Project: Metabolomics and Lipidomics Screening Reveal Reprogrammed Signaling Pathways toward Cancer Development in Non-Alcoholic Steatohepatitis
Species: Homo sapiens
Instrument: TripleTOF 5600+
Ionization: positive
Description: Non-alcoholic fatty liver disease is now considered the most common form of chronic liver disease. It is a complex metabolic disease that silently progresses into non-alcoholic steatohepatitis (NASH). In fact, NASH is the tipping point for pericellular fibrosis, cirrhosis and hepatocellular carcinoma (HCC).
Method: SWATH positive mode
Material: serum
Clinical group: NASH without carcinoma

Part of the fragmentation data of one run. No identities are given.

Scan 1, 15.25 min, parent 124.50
5–25 %: 59.073,65.039,72.082,73.064,77.038,91.054,121.030. > 25 %: 58.066,59.050,118.086.

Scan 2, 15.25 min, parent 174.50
> 25 %: 65.039,77.038,91.054,93.064,105.070,135.047,149.025,158.153,162.119,163.042.

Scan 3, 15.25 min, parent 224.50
5–25 %: 91.054,93.068,159.064,207.165,214.252,219.176,220.180. > 25 %: 149.022,165.055,205.159.

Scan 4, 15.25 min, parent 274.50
5–25 %: 150.025,205.083,257.301. > 25 %: 149.021,256.298.

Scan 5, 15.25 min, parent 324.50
> 25 %: 98.983,174.991,209.118,237.110,250.997,311.191,312.324,314.343,317.114,317.189.

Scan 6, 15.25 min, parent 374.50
5–25 %: 121.065,129.055,345.216,353.194,355.070,367.214,368.273,371.328. > 25 %: 105.069,149.023.

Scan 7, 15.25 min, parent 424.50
5–25 %: 121.065,267.123,388.186,411.169,419.239,421.246. > 25 %: 105.070,387.186,409.163,410.163.

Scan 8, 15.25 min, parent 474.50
> 25 %: 341.021,342.021,429.090,445.119,446.126,447.116,451.209,458.352,460.309,467.099.

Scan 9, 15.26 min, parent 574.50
> 25 %: 553.283,555.320,556.394,560.306,561.315,563.324,565.316,569.197,569.302,571.268.

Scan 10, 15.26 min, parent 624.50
> 25 %: 303.170,317.186,355.069,482.262,603.310,605.325,607.351,608.352,610.185,611.184.

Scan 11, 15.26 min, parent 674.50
> 25 %: 373.080,429.086,448.321,481.136,651.296,657.344,659.334,663.344,669.253,670.248.

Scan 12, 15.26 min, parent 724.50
> 25 %: 425.137,479.325,702.385,704.341,705.344,708.428,711.335,715.273,716.379,719.358.
